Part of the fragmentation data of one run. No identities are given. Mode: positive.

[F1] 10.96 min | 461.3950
# big peaks (> 30 %)
461.396
# mid-size peaks (5–30 %)
158.964 226.951
# small peaks (≤ 5 %)
94.111 103.958 146.984 184.889 212.879 219.085 230.904 242.301 252.278 256.966 299.113 308.912 326.910 391.239 397.222 423.002 441.289 446.375 459.286

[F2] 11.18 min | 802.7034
# big peaks (> 30 %)
226.951 802.704
# mid-size peaks (5–30 %)
158.964 258.909 263.132 294.939 298.913 346.278 362.921 362.975 430.911 441.284 448.285 498.895 504.258 634.871 636.907 714.750 799.528 799.628 800.531 800.652

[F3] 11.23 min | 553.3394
# big peaks (> 30 %)
497.281 498.280
# mid-size peaks (5–30 %)
149.132 158.957 180.139 184.895 226.943 256.182 294.942 336.239 439.335 441.220 442.217 460.377 472.376 496.367 516.295 518.826 550.620 551.356 551.445 551.606

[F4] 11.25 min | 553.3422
# big peaks (> 30 %)
497.278 498.282
# mid-size peaks (5–30 %)
441.219 550.627
# small peaks (≤ 5 %)
117.093 205.153 209.135 230.937 241.270 283.329 381.751 442.222 473.329 477.351 497.364 497.453 499.283 500.280 515.445 516.299 538.305 551.599

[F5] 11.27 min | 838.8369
# big peaks (> 30 %)
226.951 362.924 430.913 566.888 634.878 702.861
# mid-size peaks (5–30 %)
158.963 294.940 361.047 384.231 431.969 469.815 498.902 500.957 502.972 540.892 562.796 703.853 769.697 770.857 772.825 776.700

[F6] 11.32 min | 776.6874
# big peaks (> 30 %)
776.686
# mid-size peaks (5–30 %)
226.946 264.267 762.711
# small peaks (≤ 5 %)
131.088 133.094 158.967 184.887 235.126 294.935 369.052 371.825 441.113 456.842 500.907 570.937 575.182 593.400 637.878 763.710 773.971 774.866

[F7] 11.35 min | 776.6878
# big peaks (> 30 %)
776.687
# mid-size peaks (5–30 %)
158.965 226.947 264.264 430.899 573.851 762.704
# small peaks (≤ 5 %)
128.138 166.161 173.053 216.924 242.923 243.939 311.931 320.845 371.185 404.910 439.165 502.941 540.887 746.174 774.873

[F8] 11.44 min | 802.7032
# big peaks (> 30 %)
802.703
# mid-size peaks (5–30 %)
226.951 430.912 566.882
# small peaks (≤ 5 %)
146.119 158.963 160.966 228.952 264.271 362.927 364.926 431.908 447.915 498.907 499.903 527.826 608.874 634.866 702.882 770.844 799.571 801.047

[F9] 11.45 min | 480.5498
# big peaks (> 30 %)
480.549
# mid-size peaks (5–30 %)
103.952 140.959 158.972 215.266 216.916 226.946 242.279 256.268 270.306 271.316 283.166 439.135 440.189 441.132 441.297 466.425
# small peaks (≤ 5 %)
442.313

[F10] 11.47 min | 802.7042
# big peaks (> 30 %)
802.703
# mid-size peaks (5–30 %)
226.950
# small peaks (≤ 5 %)
158.964 180.176 196.143 217.116 228.947 244.947 264.129 294.947 336.924 362.924 363.923 430.917 431.907 445.345 498.900 516.723 566.888 725.486 741.961 799.525

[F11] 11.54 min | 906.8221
# big peaks (> 30 %)
226.952
# mid-size peaks (5–30 %)
158.964 242.933 362.926 364.929 383.412 430.910 431.917 477.164 487.409 494.566 498.901 537.938 566.889 634.875 635.889 657.035 702.865 770.845 771.859 838.845 839.843

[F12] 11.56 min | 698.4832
# big peaks (> 30 %)
226.948 430.908
# mid-size peaks (5–30 %)
158.964 294.935 324.894 362.928 428.315 462.903 490.856 498.895 558.888 566.887 569.416 634.881 644.384 655.042 655.888 665.434 692.850 694.905 696.790 698.484

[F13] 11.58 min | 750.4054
# big peaks (> 30 %)
709.380 710.384 711.386
# mid-size peaks (5–30 %)
226.949 263.735 264.266 282.281 362.938 494.549 543.743 583.273 693.354 695.358 712.380 712.460 736.692 737.703 746.841 747.497 747.858 748.520 750.409

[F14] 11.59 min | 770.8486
# big peaks (> 30 %)
226.951 430.912 498.900
# mid-size peaks (5–30 %)
158.965 216.938 230.983 234.145 298.924 362.926 445.411 452.790 464.897 473.085 566.887 625.434 634.878 639.478 701.665 702.633 758.711 767.659 768.721

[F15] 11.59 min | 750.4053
# big peaks (> 30 %)
709.382 710.385 711.381
# mid-size peaks (5–30 %)
106.946 167.007 226.951 231.161 252.316 264.270 282.273 311.925 388.853 473.832 495.573 693.349 695.335 712.380 713.389 736.696 746.841 747.847 748.850

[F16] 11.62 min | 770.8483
# big peaks (> 30 %)
226.951 430.914 498.903 566.890
# mid-size peaks (5–30 %)
147.122 158.964 174.938 187.034 191.111 222.148 227.949 282.323 362.929 417.010 473.077 474.069 634.875 636.888 702.886 752.423 768.681 770.845

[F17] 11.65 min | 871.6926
# big peaks (> 30 %)
226.951 802.704 803.706
# mid-size peaks (5–30 %)
158.962 227.953 294.940 298.965 325.888 355.836 362.923 399.343 430.913 494.559 566.889 634.881 702.866 713.592 792.318 804.697 805.704 830.283 868.716

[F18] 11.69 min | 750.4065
# big peaks (> 30 %)
709.382 710.384 711.381
# mid-size peaks (5–30 %)
712.383
# small peaks (≤ 5 %)
693.348 713.386 750.406

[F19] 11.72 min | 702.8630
# big peaks (> 30 %)
158.966 226.951 430.914
# mid-size peaks (5–30 %)
46.058 91.053 159.971 162.942 172.985 294.945 305.077 362.927 363.924 419.151 419.310 431.916 498.906 566.883 698.720 699.533 699.645 700.491 700.650

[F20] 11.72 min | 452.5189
# big peaks (> 30 %)
452.515
# mid-size peaks (5–30 %)
172.854 207.222 314.182 384.204 449.361 449.454

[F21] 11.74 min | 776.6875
# big peaks (> 30 %)
264.267 762.710 763.705 776.687
# mid-size peaks (5–30 %)
91.059 226.951 243.939 265.276 282.279 283.282 360.946 417.008 473.079 474.072 494.570 549.111 745.800 773.353 773.583 774.360 774.753 774.865

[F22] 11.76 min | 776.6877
# big peaks (> 30 %)
264.268 762.712 776.693
# mid-size peaks (5–30 %)
226.958 252.267 265.277 282.284 289.098 417.013 473.072 474.076 709.383 744.690 763.718 773.357 773.539 774.356
# small peaks (≤ 5 %)
49.897 151.142 191.183 369.198 472.888

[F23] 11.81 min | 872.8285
# big peaks (> 30 %)
226.951 430.913 566.875 802.706 803.711
# mid-size peaks (5–30 %)
305.212 362.923 420.885 447.271 498.900 511.364 702.864 702.924 710.374 765.474 802.800 804.218 804.716 805.710 832.300 835.292 870.703

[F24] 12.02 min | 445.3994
# big peaks (> 30 %)
445.401
# mid-size peaks (5–30 %)
158.964 159.968 174.938 175.954 178.991 214.957 218.912 226.899 226.951 242.925 243.942 245.122 259.023 262.879 308.885 347.109 352.832 403.258 442.299 443.309 443.346

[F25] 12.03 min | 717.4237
# big peaks (> 30 %)
106.952 107.968 177.130 226.949 239.930 280.144 284.847 362.928 385.247 430.916 441.774 447.905 463.238 497.281 498.906 512.440 583.938 713.522 717.427
# mid-size peaks (5–30 %)
530.936 655.548 713.422

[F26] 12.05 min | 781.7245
# big peaks (> 30 %)
264.269 762.708 763.710
# mid-size peaks (5–30 %)
122.103 160.974 226.952 243.951 251.160 252.268 265.273 266.278 282.278 494.554 566.887 744.696 745.699 765.718 777.692 777.752 778.694 779.513 779.701

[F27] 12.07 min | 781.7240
# big peaks (> 30 %)
264.268 762.713 763.714
# mid-size peaks (5–30 %)
95.087 108.983 122.096 226.950 252.270 264.307 265.268 282.281 283.277 317.213 362.939 438.371 441.314 685.449 744.703 764.728 777.687 778.698 779.506

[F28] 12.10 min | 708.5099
# big peaks (> 30 %)
495.266 551.328 607.393 663.453 664.464 708.512
# mid-size peaks (5–30 %)
158.965 292.725 362.926 396.231 439.202 440.206 472.922 495.350 496.269 497.272 552.331 608.393 665.455 666.459 688.458 706.576

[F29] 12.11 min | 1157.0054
# big peaks (> 30 %)
494.566 495.566
# mid-size peaks (5–30 %)
496.571 685.437 803.702 1023.766 1157.018
# small peaks (≤ 5 %)
164.922 205.054 226.953 227.920 269.844 281.071 362.925 431.928 487.054 494.419 498.896 721.589 855.836 959.706 1024.754

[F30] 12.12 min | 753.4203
# big peaks (> 30 %)
685.435 686.438 709.384 711.382
# mid-size peaks (5–30 %)
264.267 322.137 430.913 677.300 687.440 693.345 710.383 712.381 736.691 737.715 751.513 753.415
# small peaks (≤ 5 %)
226.953 227.088 419.236 719.676 726.469 745.848

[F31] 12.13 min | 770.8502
# big peaks (> 30 %)
226.951 362.927
# mid-size peaks (5–30 %)
108.083 112.080 158.964 164.105 227.953 294.938 295.940 367.204 383.163 417.014 430.914 452.332 498.900 499.899 566.889 577.265 634.862 663.577 700.641 702.882

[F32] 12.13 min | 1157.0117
# big peaks (> 30 %)
494.565 495.567
# mid-size peaks (5–30 %)
158.962 226.950 243.937 362.928 430.909 496.570 498.900 685.431 985.731 1023.743 1024.742 1157.011
# small peaks (≤ 5 %)
383.229 466.537 491.341 492.463 495.229 735.524 778.479 830.768

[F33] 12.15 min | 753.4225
# big peaks (> 30 %)
685.435 686.438
# mid-size peaks (5–30 %)
226.952 264.271 688.439 709.382 710.378 711.379 712.386 726.452 736.681 749.501 753.422
# small peaks (≤ 5 %)
134.067 158.967 282.280 336.932 653.322 713.387 727.468 750.400 750.570

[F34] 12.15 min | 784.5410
# big peaks (> 30 %)
122.095 123.093 685.432
# mid-size peaks (5–30 %)
108.079 118.124 124.088 124.112 226.954 252.272 264.265 265.268 312.881 434.251 495.269 514.428 663.464 664.457 686.442 687.439 746.713 762.704 763.714

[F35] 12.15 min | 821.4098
# big peaks (> 30 %)
685.433 686.440
# mid-size peaks (5–30 %)
158.970 162.109 302.997 430.909 515.872 687.442
# small peaks (≤ 5 %)
97.077 159.090 161.107 437.267 464.519 502.887 524.831 540.897 681.102 687.537 688.446 704.693 750.525 817.552

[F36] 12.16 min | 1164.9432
# big peaks (> 30 %)
685.432 686.435
# mid-size peaks (5–30 %)
226.953 362.920 430.916 494.565 498.899 687.436 726.457 838.812 1164.943
# small peaks (≤ 5 %)
158.964 227.958 395.221 495.563 499.403 502.488 502.566 504.510 543.534 612.563 1024.741

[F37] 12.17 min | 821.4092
# big peaks (> 30 %)
685.432 686.435
# mid-size peaks (5–30 %)
155.130 156.139 158.103 158.967 161.105 162.109 163.125 164.140 226.950 282.292 362.919 363.927 526.317 687.443 739.750 754.443 763.738 819.600 819.690 821.404

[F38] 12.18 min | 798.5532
# big peaks (> 30 %)
136.111
# mid-size peaks (5–30 %)
121.089 130.997 137.113 138.088 138.114 158.967 226.953 252.900 320.860 362.922 392.909 498.902 530.403 592.805 593.819 662.960 685.433 686.436 700.487 761.073 796.599

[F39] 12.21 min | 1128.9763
# big peaks (> 30 %)
466.534 467.533
# mid-size peaks (5–30 %)
90.979 158.968 226.951 228.948 362.920 378.901 430.913 448.800 462.389 462.491 468.540 469.550 566.879 685.440 686.440 997.737 998.773 1089.845 1126.784 1128.990

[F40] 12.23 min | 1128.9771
# big peaks (> 30 %)
466.535 467.538
# mid-size peaks (5–30 %)
158.964 203.063 216.914 226.952 242.924 294.952 362.930 430.917 466.108 466.220 468.556 470.346 528.994 566.865 686.432 723.355 776.765 807.760 1060.766 1128.979

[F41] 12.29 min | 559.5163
# big peaks (> 30 %)
559.518
# mid-size peaks (5–30 %)
137.097 158.962 216.926 226.945 295.130 352.843 352.911 362.925 420.881 428.741 462.416 482.068 493.227 526.319 549.141 556.542 557.506 557.596

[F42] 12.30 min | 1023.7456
# big peaks (> 30 %)
1023.749
# mid-size peaks (5–30 %)
111.113 158.962 226.951 244.913 294.945 332.726 356.287 361.203 362.926 389.061 443.349 566.893 634.914 654.437 688.457 709.833 721.120 747.522 811.459 963.924 988.843

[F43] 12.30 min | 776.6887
# big peaks (> 30 %)
264.268 776.691
# mid-size peaks (5–30 %)
108.079 133.099 158.958 173.079 226.950 231.143 242.927 243.014 252.882 282.281 431.312 494.560 498.861 500.899 512.908 589.292 647.486 744.699 762.717 773.856

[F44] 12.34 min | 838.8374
# big peaks (> 30 %)
158.963 226.951 566.888
# mid-size peaks (5–30 %)
177.127 227.952 244.956 362.924 430.911 431.917 498.900 566.801 574.470 634.872 702.860 705.585 712.320 770.847 776.674 835.599 835.715 836.669 838.849

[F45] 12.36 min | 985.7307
# big peaks (> 30 %)
985.729
# mid-size peaks (5–30 %)
226.950 729.491
# small peaks (≤ 5 %)
158.962 242.926 378.899 430.904 466.544 498.910 515.336 522.589 591.263 703.328 707.549 730.501 731.497 735.541 736.552 869.559 981.771 982.895 983.711

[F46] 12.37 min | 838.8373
# big peaks (> 30 %)
226.951 362.925 566.891
# mid-size peaks (5–30 %)
90.973 158.963 173.074 228.957 239.234 294.941 351.241 430.919 431.084 432.933 498.900 515.255 559.229 634.869 635.347 702.864 704.839 704.875 770.839

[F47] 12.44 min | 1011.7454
# big peaks (> 30 %)
226.952 1011.748
# mid-size peaks (5–30 %)
158.963 263.119 280.874 294.949 334.988 355.289 362.922 379.906 430.917 435.231 466.540 700.685 770.852 781.344 838.834 888.884 898.773 968.856 985.744 1008.797

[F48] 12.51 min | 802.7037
# big peaks (> 30 %)
226.951 802.703
# mid-size peaks (5–30 %)
137.113 146.118 158.965 288.916 351.256 352.839 362.925 388.845 430.914 432.945 474.299 498.899 560.819 566.881 654.110 702.853 716.322 739.497 770.849 786.636

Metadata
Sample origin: Cyanobacteria
Acquired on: maXis
Study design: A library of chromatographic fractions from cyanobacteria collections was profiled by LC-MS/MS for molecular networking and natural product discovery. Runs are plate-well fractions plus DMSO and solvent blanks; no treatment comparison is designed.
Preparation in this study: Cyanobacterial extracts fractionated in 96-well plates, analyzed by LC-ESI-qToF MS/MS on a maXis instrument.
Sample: method: LC-ESI-qToF MS/MS, maXis
Study: Cyanobacteria
